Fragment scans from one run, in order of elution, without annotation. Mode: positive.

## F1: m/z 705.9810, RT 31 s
[
160.0334;11
183.9539;7
375.9551;7
376.9520;7
382.0938;8
385.9225;5
393.9616;7
433.9886;4
455.9739;11
458.9811;4
518.0013;5
518.6901;5
519.9925;5
537.9977;4
575.9446;5
582.0019;5
597.9742;5
602.0294;7
622.0076;4
622.3897;5
643.8997;5
644.0134;100
644.8890;4
645.0145;10
646.0170;11
685.9770;7
700.7885;5
705.9890;35
]

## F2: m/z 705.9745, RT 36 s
[
206.9651;9
209.9816;11
218.0445;8
227.9537;8
270.9798;10
285.0228;7
288.9449;10
290.9477;8
310.9994;7
351.9597;6
373.9681;6
409.1059;7
435.9669;7
475.9898;7
480.1250;7
493.9454;9
519.9934;11
591.8676;7
597.9576;7
602.0164;18
603.0900;10
617.9875;8
635.5714;11
644.0139;100
645.0156;11
657.9742;7
685.9761;6
705.9836;62
]

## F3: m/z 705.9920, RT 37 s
[
220.0466;8
239.8991;6
265.9486;6
274.9347;5
322.2220;6
335.9406;7
376.7662;5
421.8707;6
435.9731;5
455.9892;12
458.9574;6
460.9671;7
476.9649;6
511.9239;6
556.6558;7
573.9584;5
601.9161;6
602.0260;44
609.8813;5
612.7253;8
612.9333;7
622.0258;5
644.0118;100
645.0145;27
679.8621;7
682.1218;7
688.0106;6
705.9833;53
]

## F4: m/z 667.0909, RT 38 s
[
219.9452;5
247.9297;7
289.9333;7
311.9502;6
323.2211;5
357.2278;5
392.9823;7
415.9725;6
439.8817;6
477.9790;5
514.2485;8
539.9983;15
541.0113;5
556.0247;6
557.9969;6
586.0668;5
617.8636;7
620.6479;4
621.9589;10
622.0273;100
623.0226;18
]

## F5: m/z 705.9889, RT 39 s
[
242.9257;5
290.0031;8
351.0037;7
352.9555;7
370.9609;5
373.9527;5
462.8518;8
467.7592;7
475.9914;7
508.7927;8
515.8569;7
535.6924;9
538.0176;8
580.6998;5
581.6931;10
582.0191;7
602.0175;23
602.0599;5
602.7208;8
609.7531;10
631.4253;8
643.9382;6
644.0054;100
644.9572;8
645.0186;14
686.3851;5
705.9852;52
]

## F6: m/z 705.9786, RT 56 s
[
82.9441;10
86.0890;7
86.9114;5
248.9762;6
261.1871;6
312.9347;6
354.9135;9
403.4400;13
443.1804;7
459.2003;11
465.4108;9
503.8637;7
542.9933;7
582.0150;7
597.9613;7
602.0242;19
606.7944;7
610.4703;5
617.9811;9
643.9119;6
644.0089;100
645.0152;11
646.0192;11
652.4020;6
668.8730;5
677.9763;6
681.9878;7
705.9836;37
]

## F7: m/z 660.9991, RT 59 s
[
287.9388;10
401.0272;7
464.9506;9
508.4431;7
517.8997;11
528.1745;13
548.8656;9
561.7773;8
566.0006;12
569.2715;11
570.4509;10
583.8532;10
590.8268;9
595.7965;9
598.9983;8
603.6747;14
603.7552;8
604.7312;10
605.9545;13
609.3278;9
616.8035;10
617.1138;11
619.1718;8
622.0580;13
633.8764;12
641.0073;14
642.3362;9
660.9923;100
]

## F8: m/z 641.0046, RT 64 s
[
137.1357;30
221.9417;44
263.9471;34
288.9327;36
306.9556;31
322.0212;19
339.0201;20
355.9566;24
365.7509;30
393.9773;20
419.2666;30
438.7284;50
443.8524;22
455.9931;28
458.3907;42
472.7879;27
501.1584;22
567.8819;19
582.0081;47
602.0293;50
603.0014;20
604.8392;30
617.9528;18
624.0312;19
634.7130;28
636.3688;20
637.9782;23
641.0016;100
]

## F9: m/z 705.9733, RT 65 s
[
84.9015;9
87.0875;11
294.9439;7
324.9173;7
330.9965;8
418.7819;5
455.0840;9
464.7850;9
465.0759;5
476.0093;7
485.1285;10
515.9532;6
537.8287;9
540.9829;9
558.0042;6
592.8481;5
593.9952;9
598.9016;7
601.6722;6
602.0154;10
622.0220;8
634.4119;5
644.0074;100
644.0804;10
645.0140;24
685.9529;6
705.9811;64
]

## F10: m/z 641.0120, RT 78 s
[
174.9926;13
212.8841;9
212.9149;11
249.9221;10
265.9849;11
274.9279;9
354.4071;10
360.0917;10
365.9010;13
391.9805;14
407.7793;17
433.9220;14
437.9514;13
444.8697;25
539.9861;11
558.0128;8
571.0877;15
582.0201;9
602.0258;26
602.9971;9
604.3930;15
604.6152;12
627.2220;9
637.9890;13
641.0067;100
]

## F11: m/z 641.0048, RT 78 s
[
90.9755;30
163.0062;23
206.9770;26
220.9416;23
308.2635;34
309.9452;18
342.8376;23
455.9816;23
471.1548;30
477.9872;40
479.8354;37
516.7242;23
522.8252;27
545.8152;29
552.7450;20
570.2429;32
574.1188;47
583.0136;19
594.0996;30
602.0238;100
602.2843;24
602.7558;38
603.0266;19
608.1620;27
610.9288;24
637.9657;29
638.8973;23
640.9988;51
]

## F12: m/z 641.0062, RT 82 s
[
246.9184;10
270.8613;12
299.8058;12
313.9417;10
356.9949;9
391.9754;15
414.9569;11
435.9827;12
473.9901;7
510.1179;9
519.0149;8
542.0052;12
562.0015;9
602.0225;29
603.0344;13
622.0089;8
641.0037;100
]

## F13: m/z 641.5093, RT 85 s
[
243.9466;73
263.9516;46
296.9209;49
311.2118;70
326.9421;68
344.9639;57
453.7964;87
475.9877;100
516.7227;87
538.7733;51
539.8881;57
540.0043;46
548.9083;43
601.9678;59
602.0375;57
604.3655;81
622.5470;59
631.0076;62
]

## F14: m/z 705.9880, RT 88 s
[
86.0944;7
191.0022;6
235.9721;7
246.9182;4
254.9225;4
316.9462;5
331.9474;5
390.8475;5
399.0305;8
416.2150;8
430.2954;7
453.9951;8
539.9944;4
575.6109;5
577.2557;8
582.0172;5
598.7114;4
601.2322;8
602.0270;10
603.0311;7
615.9794;6
622.0349;16
643.9615;4
644.0127;100
645.0132;14
645.9956;9
647.7135;6
657.9802;5
]

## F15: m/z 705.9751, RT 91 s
[
125.9917;7
205.9903;6
210.9157;6
221.1108;8
355.4043;7
391.9762;6
398.0090;7
434.9632;10
488.9584;7
505.7581;10
533.7676;5
562.0104;7
593.9519;5
601.0249;6
602.0344;11
604.8249;8
644.0115;100
645.0021;6
646.0500;9
666.9663;8
]

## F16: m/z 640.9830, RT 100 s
[
244.9241;29
262.8862;37
279.9828;51
292.9299;36
296.8251;21
337.2116;37
373.9567;26
424.8154;35
473.4961;33
473.9315;26
477.9888;27
499.9891;24
540.0099;40
547.6956;41
562.0034;33
582.0143;82
592.9560;33
599.9448;32
602.0205;100
603.0306;28
]

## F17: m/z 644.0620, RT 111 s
[
204.9765;24
232.9287;36
268.9930;21
321.8799;22
391.9776;23
393.9458;18
408.8156;19
411.6664;18
411.9110;21
479.7933;33
486.7022;23
573.9575;19
576.3900;21
581.9727;25
582.0236;30
590.8464;23
599.7923;24
602.0219;34
606.8350;20
619.7427;21
619.9500;20
637.9801;29
641.0017;100
641.5052;26
642.0129;22
642.2308;20
644.0702;20
]

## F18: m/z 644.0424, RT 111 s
[
211.9045;34
290.9513;31
351.9460;29
359.9246;33
373.9441;20
398.9378;19
416.8820;22
460.9868;26
462.9471;23
518.0084;47
520.0131;26
539.9343;18
541.9890;47
562.0210;20
582.7839;22
584.0022;19
601.9378;23
602.0269;100
603.0263;58
622.0402;36
636.7390;18
641.0028;80
]

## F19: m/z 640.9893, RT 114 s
[
187.9702;54
274.9353;49
275.0179;51
373.9722;56
419.9644;62
429.7982;90
461.9956;46
489.4089;90
519.9952;44
524.9645;49
528.8120;54
538.7720;41
540.0353;62
562.0190;54
562.7570;54
581.7848;64
587.8988;49
601.8801;72
602.0306;100
617.9831;67
621.8328;69
637.9527;49
]

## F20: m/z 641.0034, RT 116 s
[
167.9987;20
247.9310;16
267.9371;15
290.9306;13
305.9532;12
339.0882;18
371.9744;32
393.9737;23
406.9202;25
438.6899;24
453.9861;12
457.9440;24
512.6911;14
514.9434;20
540.7280;13
560.9770;15
566.7249;13
574.7734;20
579.9680;15
582.0080;15
601.0035;14
602.0182;68
603.0144;31
606.9621;13
619.5532;17
626.4676;14
639.1841;12
641.0106;100
]

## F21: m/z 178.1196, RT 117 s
[
79.8988;8
91.0530;19
114.9714;6
119.0504;33
120.0505;6
122.0156;5
148.9929;5
158.9219;6
178.1227;100
]

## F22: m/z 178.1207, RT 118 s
[
90.8878;5
91.0529;13
99.0000;5
119.0471;35
159.9480;8
178.1224;100
]

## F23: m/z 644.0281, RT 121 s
[
114.9498;20
268.9265;15
290.9238;27
337.1973;21
346.8631;22
415.9620;16
434.8237;26
454.9827;16
455.7440;22
460.9954;25
469.2591;15
501.8704;22
517.9988;21
522.0096;18
529.9610;31
542.0076;16
553.7230;18
562.0062;16
564.3765;28
567.8448;16
578.9395;18
599.9657;15
601.8392;17
602.0198;26
603.0192;23
617.9554;29
641.0015;100
641.5133;18
]

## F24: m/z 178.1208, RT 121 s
[
91.0520;4
119.0479;25
120.0537;12
132.0023;5
133.0423;6
140.9571;3
145.9382;5
178.1217;100
]

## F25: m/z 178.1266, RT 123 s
[
95.0876;18
119.0477;100
132.0020;11
136.9194;10
167.0367;13
]

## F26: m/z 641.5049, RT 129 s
[
268.9410;58
288.9354;56
321.2452;42
376.0335;36
419.9312;64
475.9940;47
521.9813;53
540.0074;44
541.9860;47
594.0987;53
597.2694;38
602.9432;58
603.0178;100
614.7399;53
633.9678;44
634.4501;60
639.9805;36
]

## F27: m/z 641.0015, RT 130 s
[
221.1141;24
242.9166;20
270.1208;20
309.9490;16
367.9777;16
373.9816;20
411.9931;14
433.9727;18
435.9238;18
439.9775;16
444.9722;25
450.8604;22
454.8232;30
465.1788;16
490.7042;15
515.7077;15
519.0035;17
537.7661;17
552.8821;13
554.8823;15
571.0906;22
573.9562;14
582.0078;23
601.9400;31
602.0253;45
602.9683;19
632.2626;25
640.9948;100
]

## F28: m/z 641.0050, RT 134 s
[
229.9196;38
254.9248;53
295.0864;58
308.9018;42
327.0488;55
350.9532;49
372.8358;45
409.7956;58
475.9756;30
538.0039;32
542.0088;62
561.9943;34
575.7171;42
602.0255;100
603.0182;47
622.0029;32
622.0330;36
626.6460;36
641.0056;87
]

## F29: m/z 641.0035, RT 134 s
[
152.8915;29
235.0974;29
241.9032;21
300.0822;45
312.9774;32
326.9231;32
331.9467;39
373.9675;29
374.7852;42
374.9760;24
446.8943;31
475.9859;24
487.7178;26
512.7429;34
517.9863;39
522.0065;24
529.2751;22
551.8237;22
562.0211;29
582.0059;42
583.7819;28
602.0250;44
603.0153;22
617.9832;30
619.8978;22
622.0328;30
638.9800;28
641.0073;100
]

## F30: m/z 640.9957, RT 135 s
[
205.0687;22
212.9118;26
215.0573;24
244.9359;20
249.0483;22
291.9300;28
305.8541;23
314.8828;25
330.9386;27
331.9496;36
335.9458;29
343.9037;27
373.9589;22
432.3875;33
442.7824;22
473.9911;27
507.8416;25
560.4641;24
562.0010;22
564.3007;22
582.0005;23
600.1851;28
601.8771;26
602.0421;30
603.0443;27
610.9221;22
639.1203;25
641.0031;100
]

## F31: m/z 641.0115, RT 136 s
[
207.9777;11
224.9635;10
234.0323;16
269.9920;15
273.9654;15
322.8992;12
334.9797;12
388.8931;11
453.0229;11
456.9824;12
457.9801;12
482.9407;13
492.8644;10
501.9954;19
540.0044;11
542.0076;10
555.7192;14
561.9874;10
577.9633;11
582.0209;14
594.9902;12
595.7021;21
601.9401;17
602.0228;24
603.4680;14
622.0143;14
623.0287;14
641.0051;100
]

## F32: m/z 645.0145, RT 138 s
[
165.1135;55
210.8960;33
216.8635;25
218.9080;47
294.9220;26
326.8894;37
416.7404;23
423.6783;30
430.8956;34
483.7884;23
518.0038;34
522.4966;29
524.9208;27
534.8560;32
566.8626;48
602.0317;77
622.0364;22
641.4807;34
645.0101;100
]

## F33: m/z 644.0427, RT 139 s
[
166.9392;18
227.9626;23
232.9190;18
245.9269;17
274.9261;12
309.9525;16
314.2520;21
351.9624;11
371.9701;25
424.8764;13
441.7910;10
461.7516;16
506.7271;12
538.0016;14
543.2006;12
550.4238;13
562.0114;24
582.0106;24
583.0460;14
602.0230;100
624.9657;14
641.0102;37
641.4937;13
642.5146;35
]

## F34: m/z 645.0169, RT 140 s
[
107.9653;32
143.0337;34
160.9705;34
212.9187;45
288.9141;23
297.0644;25
312.0031;25
329.1374;37
333.9539;30
339.1400;30
370.8881;23
460.8609;39
472.7805;44
477.9719;39
496.9881;55
542.7653;55
545.8209;31
551.7272;45
563.7173;27
590.7789;25
594.3524;34
602.0281;94
605.7870;23
618.0067;23
619.3242;25
645.0099;100
]

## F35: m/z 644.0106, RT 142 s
[
125.9863;5
245.0669;4
265.9508;3
269.9780;3
305.9607;4
309.9526;4
338.8526;5
355.9442;4
415.9707;3
416.1317;3
455.0511;3
462.4964;6
467.8574;3
474.8769;3
488.7239;3
530.7247;5
562.0177;3
577.6083;4
590.2115;4
599.8170;3
602.0302;15
616.8630;3
640.9417;5
641.0045;35
641.2164;4
641.3197;3
642.0125;4
644.0064;100
]

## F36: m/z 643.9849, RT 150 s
[
218.8746;42
227.0130;32
240.8744;49
246.9408;53
327.0239;30
329.9566;30
332.9588;42
333.1407;60
346.9061;30
346.9681;65
364.3839;32
374.9693;49
376.7832;58
432.9328;53
454.9026;46
457.9695;47
480.4132;51
523.4313;68
567.9588;42
582.0024;40
599.6537;47
601.9716;61
602.0211;100
603.6837;46
619.9122;32
641.0128;84
641.5168;35
642.2968;53
]

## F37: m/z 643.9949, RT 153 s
[
204.9756;82
217.9603;25
275.9295;27
286.8933;38
360.1016;38
373.8099;25
393.9661;30
414.9774;29
425.7317;38
446.7344;41
455.9899;51
461.7578;58
474.2021;47
485.8588;37
491.5487;40
496.9889;29
516.1002;30
540.9092;34
550.7016;36
550.9257;34
562.0079;33
582.9701;27
583.0165;27
602.0115;100
622.0127;29
641.0079;96
641.5035;29
641.9905;68
]

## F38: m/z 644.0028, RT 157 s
[
240.7296;28
249.9252;26
355.9556;31
370.8798;33
390.8371;30
396.0459;30
412.9690;31
419.0036;28
423.0042;36
457.9631;35
460.9117;27
492.4776;52
499.2499;36
501.9898;26
508.8165;31
540.0447;46
547.0970;38
562.0295;26
569.4310;33
583.0125;28
601.9633;46
602.0197;77
602.7681;33
617.9465;31
626.8806;35
641.0053;100
641.5026;75
642.1670;37
]

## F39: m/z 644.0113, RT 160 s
[
141.0669;3
211.9216;3
212.9162;3
270.9102;4
308.8576;3
309.9559;3
310.9253;3
319.8816;3
329.9572;4
391.9813;5
393.1964;3
413.9369;3
481.1164;2
489.9895;4
512.1885;3
522.9782;3
547.1008;3
566.1567;3
577.9479;4
583.0518;4
588.6138;3
598.8884;4
602.0222;11
615.7380;3
641.0031;20
641.3035;5
641.5175;3
644.0115;100
]

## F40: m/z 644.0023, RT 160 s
[
131.9569;26
181.9990;22
183.9487;16
199.0291;14
239.0896;14
245.0754;23
263.0685;13
316.9833;23
321.2216;29
330.9366;23
373.9645;12
391.8204;20
424.7926;19
431.8471;17
438.2624;30
448.0214;32
459.9814;15
486.7446;13
519.9955;20
542.9603;12
549.2386;23
559.3236;23
576.0003;13
583.5375;19
602.0073;47
641.0090;100
641.4893;39
642.0076;14
]

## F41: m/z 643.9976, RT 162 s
[
217.8907;16
241.9461;24
290.9719;17
333.0331;27
347.8962;30
394.9658;15
411.8764;16
413.9817;17
432.9033;13
440.9209;26
459.3372;17
464.2812;20
518.0162;18
529.7457;19
541.9788;17
563.8728;17
580.0366;20
582.0234;17
586.7996;17
589.9288;15
602.0261;100
613.0350;31
616.9829;16
619.8506;18
622.0316;16
632.2301;15
637.9760;17
640.9999;55
]

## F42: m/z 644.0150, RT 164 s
[
133.9688;5
134.0194;5
186.1902;6
271.1218;5
283.0272;5
311.9339;5
322.8564;7
332.9385;7
397.9739;5
518.0102;5
520.8433;5
530.9026;7
544.0033;5
559.3417;7
559.6984;9
562.0202;7
571.4276;7
582.0167;9
597.9583;7
602.0322;19
619.9626;7
622.0420;6
623.0114;7
639.1828;5
640.0875;7
641.0034;20
641.1742;6
644.0128;100
]

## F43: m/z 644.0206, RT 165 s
[
147.9522;29
191.9636;30
225.9029;24
305.9641;14
325.9571;21
347.6592;33
393.0174;18
442.8717;14
476.0068;24
496.8578;14
517.9941;50
521.9859;18
546.8311;16
557.1678;16
561.9966;23
568.2021;24
581.0206;16
581.9714;19
601.3959;24
601.9719;38
602.0131;40
611.1016;24
618.9910;28
628.7318;16
641.0035;93
641.5111;100
642.0244;33
]

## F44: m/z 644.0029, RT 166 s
[
281.9354;20
314.8710;21
345.9786;17
374.9780;20
434.9383;17
435.0047;33
441.0476;30
450.6964;22
452.3206;23
463.8598;17
467.7996;23
502.1461;19
504.2888;25
525.9861;26
539.9348;35
560.7467;22
569.8954;36
578.7091;20
582.0359;35
598.1259;17
602.0121;34
622.0137;51
628.3589;20
635.1666;18
640.9309;17
641.0085;100
641.5078;30
642.0065;45
]

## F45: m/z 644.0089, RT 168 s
[
290.9137;5
290.9867;4
309.8477;4
309.9572;5
331.9470;4
351.9861;4
371.9767;4
381.9360;4
410.9948;7
432.4581;6
465.9909;5
472.8589;7
486.3685;4
505.3023;6
519.0217;4
563.6970;5
574.7443;7
580.8755;4
583.0275;4
588.7507;5
601.9667;4
602.0192;26
603.6989;6
604.0237;4
640.9637;4
641.0090;13
641.9983;5
644.0111;100
]

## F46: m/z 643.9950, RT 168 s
[
232.9232;18
271.9427;21
288.9876;18
323.0324;20
374.9501;20
378.9788;19
390.7710;16
397.9589;21
455.8189;20
460.7791;18
463.0424;17
473.3030;19
488.8161;21
528.8008;27
539.8564;21
561.0084;20
582.0187;44
582.8622;23
582.9926;18
601.8443;18
602.0232;100
604.0213;18
604.0806;17
608.7770;21
637.9131;19
640.9988;66
641.4971;19
641.5436;27
]

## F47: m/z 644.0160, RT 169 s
[
204.9746;8
229.0991;6
274.9325;6
283.1100;6
291.9132;7
297.9897;7
351.9586;8
358.8102;5
392.9067;7
441.8015;7
450.9489;7
464.0699;5
503.2250;7
517.8104;6
517.9919;6
525.8250;13
538.0272;8
543.0145;7
549.1821;7
602.0150;26
618.8383;6
622.0266;11
629.7535;7
639.9809;7
641.0073;38
641.5237;13
641.9816;9
644.0099;100
]

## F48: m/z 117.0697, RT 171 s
[
115.0549;69
117.0676;100
]

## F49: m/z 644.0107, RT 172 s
[
120.9793;6
203.9887;3
235.0172;5
289.8321;3
291.9991;10
316.9563;6
359.2374;4
435.9843;5
436.1573;4
449.1533;5
475.0804;6
483.1209;4
510.9051;4
516.1477;5
518.0112;5
526.7761;4
541.1177;4
562.9898;3
567.8791;5
570.9776;4
575.7365;3
588.8090;5
599.0084;3
602.0273;12
641.0027;27
641.5036;11
642.0166;4
644.0078;100
]

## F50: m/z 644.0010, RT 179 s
[
133.9449;6
229.9246;6
243.8102;8
285.0210;5
291.0725;5
296.8691;6
306.1208;5
316.9460;7
331.9584;8
373.9565;6
394.9059;6
395.9492;5
435.1336;5
445.0288;6
479.0004;5
490.1327;8
490.8792;5
525.8610;5
536.0297;9
557.7831;6
565.3553;6
584.9765;9
585.0098;5
600.0169;5
611.6669;5
639.9108;5
641.0016;12
644.0104;100
]

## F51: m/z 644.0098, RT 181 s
[
85.0266;13
165.9440;5
210.9272;8
257.0143;5
260.1032;6
287.9508;9
290.9216;5
291.9365;6
331.9480;5
371.9684;5
373.9447;7
393.9611;7
400.9958;5
435.9873;6
445.9843;8
457.9660;5
498.0041;6
501.2647;8
502.0069;6
521.9952;6
548.4839;5
602.0217;19
603.9852;7
639.9626;5
641.0104;20
641.4969;7
642.0132;7
644.0150;100
]

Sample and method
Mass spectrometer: maXis
Study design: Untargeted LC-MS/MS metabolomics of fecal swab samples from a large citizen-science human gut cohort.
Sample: run type: blank
Title: AmericanGut3K dataset
MassIVE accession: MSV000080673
